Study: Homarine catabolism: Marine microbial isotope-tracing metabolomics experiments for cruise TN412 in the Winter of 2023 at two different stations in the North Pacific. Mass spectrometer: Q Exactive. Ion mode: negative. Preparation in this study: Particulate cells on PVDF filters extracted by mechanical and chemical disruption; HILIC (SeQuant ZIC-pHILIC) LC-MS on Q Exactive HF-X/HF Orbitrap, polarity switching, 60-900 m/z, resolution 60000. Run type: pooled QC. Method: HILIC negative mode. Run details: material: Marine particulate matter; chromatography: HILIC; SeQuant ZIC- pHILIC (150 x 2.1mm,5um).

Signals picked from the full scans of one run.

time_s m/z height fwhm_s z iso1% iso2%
1324 82.040 5.8e5 93 - - -
1325 106.040 9.1e6 77 1 5 -
1325 107.035 2.5e6 88 - - -
1325 132.056 1.5e6 86 - - -
1325 122.035 1.0e6 40 - - -
1325 105.045 8.4e5 48 - - -
1325 120.056 8.2e5 85 1 7 5
1325 90.009 7.3e5 75 - - -
1325 118.040 6.2e5 86 1 9 -
1325 133.051 6.0e5 84 - - -
1325 123.055 5.4e5 52 1 8 -
1325 157.051 4.7e5 58 - - -
1326 159.067 4.9e5 76 - - -
1339 76.987 9.8e5 15 - - -
1341 82.029 8.7e5 21 - - -
1345 90.970 1.7e6 23 - - -
1345 76.990 4.6e5 96 - - -
1351 90.970 1.6e6 4 - - -
1355 135.944 4.9e5 181 - - -
1358 132.983 7.0e5 35 - - -
1359 81.045 7.8e5 100 - - -
1359 86.024 5.6e5 61 - - -
1362 65.013 1.8e6 89 - - -
1362 122.035 9.7e5 22 - - -
1362 123.055 4.6e5 35 - - -
1371 76.990 4.8e5 7 - - -
1371 82.029 9.5e5 47 - - -
1371 132.983 7.8e5 10 - - -
1380 131.035 6.5e5 36 - - -
1381 122.035 1.3e6 39 - - -
1381 121.051 6.0e5 54 - - -
1381 121.040 5.4e5 97 - - -
1383 76.990 6.4e5 14 - - -
1389 61.996 4.7e5 17 - - -
1390 76.990 6.0e5 6 - - -
1394 74.993 4.2e6 531 - - -
1396 132.983 1.0e6 36 - - -
1400 76.990 6.6e5 13 - - -
1402 82.029 8.5e5 8 - - -
1402 108.019 6.2e5 97 - - -
1402 74.024 5.1e5 98 - - -
1402 97.040 4.8e5 75 - - -
1403 73.016 5.7e5 6 - - -
1404 61.995 3.7e6 6 - - -
1404 148.961 5.0e5 224 1 16 -
1406 62.996 3.4e6 9 - - -
1406 61.987 4.8e5 7 - - -
1407 75.993 5.4e5 493 1 8 -
1408 111.019 4.5e5 64 - - -
1411 98.024 8.9e5 5 - - -
1411 65.997 7.4e5 30 - - -
1411 108.019 7.2e5 8 - - -
1411 99.019 5.7e5 32 - - -
1411 105.045 5.7e5 12 - - -
1412 76.987 1.3e6 18 - - -
1412 73.016 6.4e5 8 - - -
1412 74.024 6.0e5 9 - - -
1421 108.019 6.0e5 10 - - -
1421 76.990 6.0e5 8 - - -
1422 75.008 5.2e5 51 - - -
1423 132.983 9.2e5 42 - - -
1424 121.040 5.7e5 21 - - -
1424 75.993 5.6e5 40 - - -
1424 137.035 4.8e5 30 - - -
1426 76.990 6.2e5 12 - - -
1429 97.040 6.0e5 6 - - -
1432 90.970 2.7e6 103 - - -
1432 82.029 1.1e6 40 - - -
1432 107.024 9.8e5 28 - - -
1432 81.045 6.6e5 19 - - -
1432 96.008 5.8e5 33 - - -
1434 61.987 5.7e5 16 - - -
1435 132.056 8.2e5 21 - - -
1435 124.051 5.4e5 23 - - -
1438 92.024 1.1e6 7 - - -
1438 111.019 7.1e5 31 - - -
1438 97.040 6.0e5 8 - - -
1438 75.008 5.5e5 12 - - -
1441 95.024 1.1e6 45 - - -
1441 74.024 7.5e5 17 - - -
1442 122.035 1.7e6 53 - - -
1442 66.009 9.6e5 39 - - -
1442 125.035 9.6e5 27 - - -
1442 99.019 7.7e5 24 - - -
1442 121.040 7.4e5 22 - - -
1442 96.008 6.5e5 6 - - -
1442 75.008 6.4e5 8 - - -
1442 76.990 5.9e5 22 - - -
1442 145.051 5.2e5 38 - - -
1444 111.019 7.5e5 8 - - -
1451 61.987 4.9e5 27 - - -
1455 82.029 1.2e6 7 - - -
1455 140.965 1.4e6 19 1 12 16
1455 125.035 1.1e6 16 1 6 -
1455 121.040 7.0e5 9 - - -
1459 109.040 4.7e6 77 - - -
1459 180.957 2.1e6 17 1 13 17
1459 98.024 1.9e6 72 1 6 -
1459 82.029 1.4e6 44 - - -
1459 65.997 1.3e6 81 - - -
1459 99.019 1.0e6 47 - - -
1459 156.942 9.1e5 17 - - -
1459 69.008 8.4e5 56 - - -
1459 81.045 7.7e5 50 - - -
1459 110.035 7.1e5 22 - - -
1459 72.992 5.5e5 36 - - -
1460 246.930 1.6e6 18 - - -
1460 86.024 1.3e6 47 - - -
1462 62.996 3.9e6 55 - - -
1462 96.987 2.3e6 6 - - -
1462 92.024 1.5e6 24 - - -
1462 95.024 1.4e6 54 - - -
1462 96.008 1.0e6 47 - - -
1462 97.040 9.9e5 59 - - -
1462 222.915 5.6e5 18 - - -
1463 91.029 2.4e6 75 - - -
1463 136.051 1.5e6 57 1 8 -
1463 312.902 1.0e6 15 1 16 -
1463 286.923 5.8e5 17 1 13 -
1465 352.894 8.1e5 18 1 21 19
1465 250.920 7.9e5 19 - - -
1465 283.906 7.3e5 16 - - -
1465 123.019 5.5e5 60 - - -
1466 96.987 2.5e6 4 - - -
1466 75.008 1.1e6 51 - - -
1469 106.040 5.2e6 12 - - -
1471 524.831 4.6e5 21 - - -
1472 62.996 4.0e6 20 - - -
1472 82.040 4.5e5 69 - - -
1473 68.013 5.3e6 56 - - -
1473 65.013 1.8e6 105 - - -
1473 108.019 1.1e6 38 - - -
1473 67.029 4.8e5 51 - - -
1474 621.792 9.5e5 4 - - -
1477 772.245 7.9e5 13 - - -
1477 114.019 6.0e5 53 - - -
1477 780.759 5.6e5 24 - - -
1477 602.304 5.1e5 23 2 59 -
1478 601.804 2.3e6 26 1 13 -
1478 663.807 8.4e5 17 - - -
1478 85.003 5.9e5 51 - - -
1478 758.752 5.8e5 22 - - -
1478 527.330 5.6e5 25 - - -
1479 696.776 2.0e6 20 - - -
1479 767.748 6.3e5 12 - - -
1480 746.754 5.2e5 22 - - -
1480 315.402 4.5e5 20 - - -
1481 68.013 5.3e6 23 - - -
1481 453.850 4.1e6 26 1 9 -
1481 560.316 1.5e6 24 - - -
1481 739.260 9.3e5 18 - - -
1482 802.740 1.8e6 22 - - -
1482 686.277 1.0e6 24 - - -
1482 633.796 9.4e5 13 - - -
1482 621.818 8.6e5 15 - - -
1482 568.835 6.4e5 18 - - -
1482 705.798 4.8e5 17 - - -
1483 580.312 9.6e5 26 - - -
1483 648.118 8.2e5 15 - - -
1483 610.824 5.4e5 23 - - -
1483 547.828 5.3e5 28 - - -
1483 792.242 5.2e5 22 2 60 -
1484 106.040 4.4e6 8 - - -
1484 109.040 3.6e6 11 - - -
1484 825.729 1.1e6 18 1 41 -
1484 813.733 9.9e5 23 - - -
1484 860.048 7.0e5 14 - - -
1484 803.070 5.2e5 5 - - -
1485 506.832 1.6e7 29 1 7 -
1485 559.815 1.1e7 24 - - -
1485 579.810 7.0e6 24 1 10 -
1485 83.024 6.5e6 82 - - -
1485 685.775 6.0e6 24 - - -
1485 526.828 3.6e6 24 - - -
1485 791.740 2.4e6 22 1 13 -
1485 844.722 1.8e6 19 - - -
1485 789.404 1.7e6 16 - - -
1485 652.790 1.6e6 27 - - -
1485 666.281 1.5e6 19 2 64 -
1485 707.769 1.4e6 26 - - -
1485 590.815 1.3e6 26 - - -
1485 633.294 1.3e6 24 - - -
1485 205.965 9.6e5 14 - - -
1485 683.774 8.3e5 13 3 76 -
1485 655.289 8.0e5 5 - - -
1485 271.938 7.4e5 15 - - -
1485 100.000 7.4e5 25 - - -
1485 420.864 7.1e5 25 - - -
1485 311.930 6.6e5 15 - - -
1485 825.227 6.1e5 10 - - -
1485 789.739 4.6e5 15 - - -
1486 144.975 1.3e7 25 - - -
1486 484.851 3.0e6 29 - - -
1486 368.884 2.0e6 26 - - -
1486 754.083 1.6e6 17 - - -
1486 767.415 1.2e6 17 - - -
1486 674.799 8.1e5 5 - - -
1486 716.789 6.4e5 18 - - -
1486 866.715 6.0e5 5 - - -
1486 845.224 5.2e5 18 - - -
1486 165.973 5.1e5 20 - - -
1486 724.772 4.8e5 18 - - -
1487 838.057 9.6e5 10 - - -
1487 873.378 6.5e5 7 - - -
1487 454.353 6.5e5 23 - - -
1487 614.801 5.6e5 23 - - -
1488 719.096 6.9e5 17 - - -
1488 183.983 5.0e5 14 - - -
1488 897.705 4.6e5 8 - - -
1489 347.886 3.4e7 28 1 5 1
1489 367.882 3.2e7 28 - - -
1489 683.440 2.1e6 17 - - -
1489 719.263 1.5e6 18 2 76 -
1489 732.093 1.4e6 19 - - -
1489 86.024 1.4e6 34 - - -
1489 877.707 1.3e6 8 - - -
1489 760.751 1.1e6 20 - - -
1489 749.761 1.1e6 21 - - -
1489 537.833 1.0e6 18 - - -
1489 711.432 6.5e5 11 - - -
1489 161.975 6.5e5 14 - - -
1489 442.866 5.5e5 23 - - -
1489 732.428 4.5e5 15 - - -
1490 612.797 2.3e7 26 1 9 -
1490 824.726 1.0e7 24 - - -
1490 718.762 9.5e6 23 1 12 -
1490 665.780 8.4e6 23 - - -
1490 546.825 7.7e6 29 - - -
1490 632.793 7.1e6 20 - - -
1490 738.758 4.6e6 24 1 16 -
1490 401.871 3.7e6 30 - - -
1490 348.388 3.3e6 27 2 49 -
1490 654.788 3.0e6 23 1 13 -
1490 771.744 3.0e6 24 1 15 -
1490 368.384 2.9e6 25 - - -
1490 613.298 1.9e6 21 2 109 -
1490 643.798 1.1e6 20 - - -
1490 295.405 1.1e6 30 - - -
1490 560.817 9.9e5 6 - - -
1490 855.725 5.7e5 6 - - -
1490 508.836 4.7e5 27 - - -
1490 676.110 4.6e5 20 - - -
1491 401.370 3.6e6 25 - - -
1491 686.778 7.5e5 19 - - -
1492 817.398 5.2e5 14 - - -
1492 754.417 4.7e5 20 - - -
1493 62.996 3.9e6 12 - - -
1493 431.868 5.0e5 21 - - -
1493 402.885 4.5e5 21 - - -
1494 156.012 3.9e6 819 - - -
1494 76.987 1.1e6 51 - - -
1496 109.040 4.2e6 6 - - -
1496 74.024 1.2e6 54 - - -
1496 72.992 4.8e5 24 - - -
1497 123.055 5.3e5 61 - - -
